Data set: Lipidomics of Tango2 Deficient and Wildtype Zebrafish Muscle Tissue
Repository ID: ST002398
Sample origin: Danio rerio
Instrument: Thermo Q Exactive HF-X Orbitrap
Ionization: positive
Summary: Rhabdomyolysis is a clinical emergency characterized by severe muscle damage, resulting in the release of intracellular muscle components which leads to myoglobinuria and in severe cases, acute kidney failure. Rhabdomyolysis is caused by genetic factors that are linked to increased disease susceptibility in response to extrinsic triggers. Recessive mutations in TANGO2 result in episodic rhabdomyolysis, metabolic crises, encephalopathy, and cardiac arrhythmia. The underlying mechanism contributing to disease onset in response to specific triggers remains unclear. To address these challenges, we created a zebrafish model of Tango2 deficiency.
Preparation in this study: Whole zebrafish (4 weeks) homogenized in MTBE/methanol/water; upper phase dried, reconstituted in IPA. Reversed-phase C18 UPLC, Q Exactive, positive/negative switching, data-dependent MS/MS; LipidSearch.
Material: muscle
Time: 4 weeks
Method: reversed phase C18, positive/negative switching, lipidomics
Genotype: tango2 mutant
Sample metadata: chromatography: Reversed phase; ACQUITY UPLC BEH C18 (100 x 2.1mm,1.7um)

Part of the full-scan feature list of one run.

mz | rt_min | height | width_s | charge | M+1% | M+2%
422.2937 | 7.42 | 1.8e6 | 8 | - | - | -
279.2685 | 7.42 | 1.5e6 | 11 | - | - | -
233.2265 | 7.42 | 1.4e6 | 11 | - | - | -
237.2213 | 7.42 | 1.4e6 | 10 | - | - | -
314.1212 | 7.42 | 1.3e6 | 361 | - | - | -
261.2578 | 7.42 | 1.2e6 | 8 | - | - | -
1653.4440 | 7.42 | 1.2e6 | 13 | - | - | -
663.4181 | 7.42 | 1.2e6 | 15 | - | - | -
678.5340 | 7.42 | 1.1e6 | 8 | - | - | -
603.5358 | 7.42 | 1.1e6 | 14 | - | - | -
394.2622 | 7.42 | 1.1e6 | 11 | - | - | -
687.6600 | 7.42 | 9.4e5 | 23 | - | - | -
743.6526 | 7.42 | 9.3e5 | 11 | - | - | -
477.1363 | 7.42 | 7.4e5 | 14 | - | - | -
203.0980 | 7.42 | 6.9e5 | 21 | - | - | -
233.0898 | 7.42 | 6.7e5 | 112 | - | - | -
565.4036 | 7.44 | 6.0e6 | 15 | 1 | 39 | 14
1246.5330 | 7.44 | 3.1e6 | 10 | 1 | 71 | 40
1296.7510 | 7.44 | 2.5e6 | 8 | 1 | 63 | -
254.2842 | 7.44 | 1.6e6 | 11 | - | - | -
787.1259 | 7.44 | 1.6e6 | 14 | 1 | 74 | -
985.2766 | 7.44 | 1.1e6 | 488 | - | - | -
456.3264 | 7.44 | 8.4e5 | 17 | - | - | -
280.0969 | 7.44 | 7.2e5 | 319 | - | - | -
997.3723 | 7.46 | 3.5e6 | 16 | 1 | 68 | -
981.3988 | 7.46 | 3.5e6 | 16 | 1 | 82 | 29
1608.8139 | 7.46 | 2.8e6 | 9 | 1 | 146 | 71
707.6287 | 7.46 | 1.6e6 | 133 | - | - | -
335.1311 | 7.46 | 1.2e6 | 377 | - | - | -
505.3522 | 7.46 | 7.8e5 | 6 | - | - | -
642.4372 | 7.49 | 3.1e6 | 10 | 1 | 46 | -
1018.4668 | 7.49 | 1.9e6 | 14 | 1 | 69 | -
1294.4656 | 7.49 | 1.3e6 | 14 | 1 | 55 | -
1271.4797 | 7.49 | 9.3e5 | 11 | - | - | -
860.6682 | 7.49 | 5.4e5 | 65 | - | - | -
751.6204 | 7.51 | 2.7e6 | 10 | 1 | 54 | 17
965.4245 | 7.51 | 1.1e6 | 10 | - | - | -
425.3244 | 7.51 | 1.0e6 | 24 | - | - | -
681.4951 | 7.51 | 5.1e5 | 29 | - | - | -
999.3774 | 7.53 | 1.0e6 | 14 | 1 | 28 | -
